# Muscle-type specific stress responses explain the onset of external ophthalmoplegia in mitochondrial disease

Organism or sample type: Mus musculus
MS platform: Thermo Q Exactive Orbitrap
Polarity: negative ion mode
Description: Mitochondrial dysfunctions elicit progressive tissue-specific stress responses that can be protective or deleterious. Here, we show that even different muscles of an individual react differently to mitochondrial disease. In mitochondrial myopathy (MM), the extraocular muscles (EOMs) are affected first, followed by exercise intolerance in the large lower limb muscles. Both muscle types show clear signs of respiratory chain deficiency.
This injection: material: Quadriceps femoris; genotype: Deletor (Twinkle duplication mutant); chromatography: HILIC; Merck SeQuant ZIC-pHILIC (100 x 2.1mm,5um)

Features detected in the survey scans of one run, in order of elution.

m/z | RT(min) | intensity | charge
474.748 | 9.15 | 3.5e5 | -
134.926 | 9.17 | 4.9e6 | -
92.933 | 9.17 | 1.8e6 | -
322.744 | 9.17 | 5.5e5 | -
302.781 | 9.17 | 5.3e5 | -
320.747 | 9.17 | 4.4e5 | -
165.041 | 9.17 | 4.0e5 | -
162.957 | 9.17 | 2.3e5 | -
448.724 | 9.17 | 2.2e5 | -
113.952 | 9.19 | 3.4e6 | -
110.899 | 9.19 | 3.1e6 | -
228.848 | 9.19 | 2.5e6 | -
272.838 | 9.19 | 1.9e6 | -
136.923 | 9.19 | 1.7e6 | -
108.902 | 9.21 | 5.4e6 | -
174.879 | 9.21 | 1.1e6 | -
384.727 | 9.21 | 7.7e5 | -
386.724 | 9.21 | 7.2e5 | -
112.896 | 9.21 | 5.8e5 | -
348.768 | 9.21 | 5.7e5 | -
304.778 | 9.21 | 4.9e5 | -
484.683 | 9.21 | 4.4e5 | -
184.832 | 9.21 | 4.0e5 | -
240.798 | 9.21 | 3.8e5 | -
388.722 | 9.21 | 3.7e5 | -
164.869 | 9.21 | 3.3e5 | -
141.980 | 9.21 | 3.2e5 | -
126.998 | 9.21 | 2.8e5 | -
446.727 | 9.21 | 2.6e5 | -
176.877 | 9.21 | 1.9e5 | -
242.796 | 9.21 | 1.8e5 | -
172.882 | 9.23 | 2.7e6 | -
246.814 | 9.23 | 1.8e6 | -
139.985 | 9.23 | 1.5e6 | -
248.811 | 9.23 | 1.4e6 | -
115.949 | 9.23 | 1.2e6 | -
412.748 | 9.23 | 8.1e5 | -
346.771 | 9.23 | 7.6e5 | -
374.792 | 9.23 | 6.3e5 | -
250.809 | 9.23 | 5.0e5 | -
238.801 | 9.23 | 4.7e5 | -
378.711 | 9.23 | 4.6e5 | -
510.706 | 9.23 | 4.3e5 | -
182.835 | 9.23 | 3.8e5 | -
208.858 | 9.23 | 3.5e5 | -
324.742 | 9.23 | 3.1e5 | -
612.663 | 9.23 | 2.5e5 | -
210.855 | 9.23 | 2.3e5 | -
236.880 | 9.23 | 1.9e5 | -
230.846 | 9.25 | 1.3e6 | -
274.835 | 9.25 | 1.1e6 | -
372.795 | 9.25 | 1.0e6 | -
448.706 | 9.25 | 4.4e5 | -
314.789 | 9.25 | 3.7e5 | -
166.866 | 9.25 | 3.3e5 | -
512.704 | 9.25 | 3.0e5 | -
191.068 | 9.25 | 2.9e5 | -
232.843 | 9.25 | 2.0e5 | -
414.746 | 9.25 | 1.9e5 | -
95.986 | 9.27 | 7.6e6 | -
98.967 | 9.27 | 5.7e6 | -
90.936 | 9.27 | 5.2e6 | -
61.006 | 9.29 | 7.3e6 | -
313.048 | 9.33 | 1.4e6 | -
315.045 | 9.33 | 5.7e5 | -
61.012 | 9.33 | 5.3e5 | -
413.005 | 9.33 | 5.1e5 | -
576.941 | 9.35 | 1.1e6 | -
351.004 | 9.35 | 4.2e5 | -
60.011 | 9.35 | 3.9e5 | -
476.984 | 9.37 | 1.9e6 | -
414.983 | 9.37 | 1.6e6 | -
538.984 | 9.37 | 1.6e6 | -
514.939 | 9.37 | 7.7e5 | -
359.017 | 9.37 | 5.3e5 | -
478.982 | 9.37 | 4.8e5 | -
439.028 | 9.39 | 4.2e6 | 1
61.006 | 9.39 | 3.5e6 | -
333.038 | 9.39 | 1.0e6 | -
416.981 | 9.39 | 4.0e5 | -
227.202 | 9.39 | 2.5e5 | -
377.028 | 9.41 | 4.6e6 | 1
599.139 | 9.41 | 3.7e5 | -
128.036 | 9.41 | 2.7e5 | -
57.467 | 9.41 | 2.7e5 | -
321.061 | 9.42 | 3.3e6 | 1
617.152 | 9.42 | 3.3e6 | 1
141.550 | 9.42 | 7.5e5 | -
421.017 | 9.42 | 6.6e5 | -
78.959 | 9.42 | 4.3e5 | -
141.049 | 9.44 | 7.1e6 | -
277.071 | 9.44 | 6.4e6 | 1
168.078 | 9.44 | 3.5e6 | -
195.125 | 9.44 | 1.5e6 | -
248.968 | 9.44 | 3.5e5 | -
795.275 | 9.46 | 2.3e6 | 1
757.320 | 9.46 | 1.7e6 | 1
166.099 | 9.46 | 9.2e5 | -
555.150 | 9.46 | 6.9e5 | -
265.094 | 9.46 | 4.9e5 | -
59.780 | 9.46 | 4.6e5 | -
57.468 | 9.46 | 4.5e5 | -
240.112 | 9.48 | 3.9e6 | -
248.044 | 9.48 | 1.9e6 | -
619.152 | 9.48 | 7.1e5 | -
222.089 | 9.48 | 6.8e5 | -
397.160 | 9.48 | 5.3e5 | -
163.061 | 9.48 | 3.8e5 | -
367.103 | 9.48 | 3.8e5 | -
85.030 | 9.48 | 3.6e5 | -
125.001 | 9.50 | 1.9e6 | -
341.069 | 9.50 | 1.3e6 | -
717.109 | 9.50 | 1.2e6 | -
135.066 | 9.50 | 3.8e5 | -
101.025 | 9.50 | 3.3e5 | -
102.057 | 9.52 | 4.0e5 | -
274.177 | 9.54 | 1.2e6 | -
379.026 | 9.54 | 7.8e5 | -
441.026 | 9.54 | 5.5e5 | -
308.099 | 9.54 | 4.9e5 | -
59.014 | 9.56 | 2.8e6 | -
181.072 | 9.56 | 2.2e6 | -
421.194 | 9.56 | 1.2e6 | -
173.009 | 9.56 | 2.9e5 | -
157.037 | 9.58 | 1.6e6 | -
194.993 | 9.58 | 5.8e5 | -
74.025 | 9.58 | 4.9e5 | -
256.993 | 9.58 | 4.3e5 | -
97.005 | 9.58 | 4.2e5 | -
91.668 | 9.58 | 2.5e5 | -
61.006 | 9.60 | 8.0e6 | -
72.009 | 9.60 | 1.1e6 | -
396.130 | 9.60 | 4.8e5 | -
59.997 | 9.60 | 3.1e5 | -
219.028 | 9.60 | 2.6e5 | -
174.017 | 9.62 | 8.4e5 | -
336.818 | 9.64 | 4.1e6 | -
118.958 | 9.64 | 1.3e6 | -
218.007 | 9.64 | 1.2e6 | -
300.130 | 9.64 | 1.0e6 | -
355.920 | 9.64 | 5.1e5 | -
156.007 | 9.64 | 4.8e5 | -
197.033 | 9.64 | 4.7e5 | -
393.876 | 9.64 | 4.4e5 | -
474.729 | 9.64 | 4.0e5 | -
455.876 | 9.64 | 3.1e5 | -
292.828 | 9.66 | 1.6e6 | -
216.916 | 9.66 | 1.4e6 | -
141.974 | 9.66 | 1.2e6 | -
255.963 | 9.66 | 9.1e5 | -
183.965 | 9.66 | 6.7e5 | -
293.919 | 9.66 | 6.6e5 | -
498.774 | 9.66 | 6.3e5 | -
536.730 | 9.66 | 5.8e5 | -
337.909 | 9.66 | 3.3e5 | -
211.973 | 9.66 | 3.1e5 | -
200.909 | 9.66 | 2.6e5 | -
260.906 | 9.68 | 1.5e6 | -
374.774 | 9.68 | 8.7e5 | -
166.054 | 9.68 | 6.0e5 | -
400.816 | 9.68 | 4.3e5 | -
195.051 | 9.68 | 3.9e5 | -
376.772 | 9.68 | 3.9e5 | -
218.914 | 9.68 | 3.4e5 | -
636.688 | 9.68 | 2.7e5 | -
242.895 | 9.68 | 2.7e5 | -
72.970 | 9.70 | 2.5e6 | -
398.818 | 9.70 | 1.6e6 | -
338.816 | 9.70 | 1.4e6 | -
254.872 | 9.70 | 1.3e6 | -
60.968 | 9.70 | 3.7e5 | -
240.857 | 9.70 | 3.5e5 | -
154.916 | 9.71 | 3.3e6 | -
238.859 | 9.71 | 3.0e6 | -
298.862 | 9.71 | 3.0e6 | -
436.774 | 9.71 | 1.9e6 | -
119.002 | 9.71 | 9.9e5 | -
438.772 | 9.71 | 7.0e5 | -
156.914 | 9.71 | 6.1e5 | -
360.862 | 9.71 | 4.9e5 | -
538.728 | 9.71 | 4.0e5 | -
220.887 | 9.71 | 2.6e5 | -
300.860 | 9.73 | 8.3e5 | -
298.115 | 9.75 | 1.7e6 | -
159.066 | 9.75 | 9.3e5 | -
144.991 | 9.75 | 2.7e5 | -
179.056 | 9.77 | 1.6e6 | -
165.041 | 9.77 | 5.9e5 | -
60.021 | 9.77 | 4.7e5 | -
261.920 | 9.79 | 3.2e6 | -
361.876 | 9.79 | 2.1e6 | -
171.007 | 9.79 | 1.3e6 | -
399.832 | 9.79 | 8.5e5 | -
263.917 | 9.79 | 7.0e5 | -
317.886 | 9.79 | 5.1e5 | -
158.970 | 9.79 | 5.1e5 | -
91.022 | 9.79 | 4.7e5 | -
135.066 | 9.79 | 3.4e5 | -
223.964 | 9.81 | 8.6e6 | -
179.974 | 9.81 | 5.9e6 | -
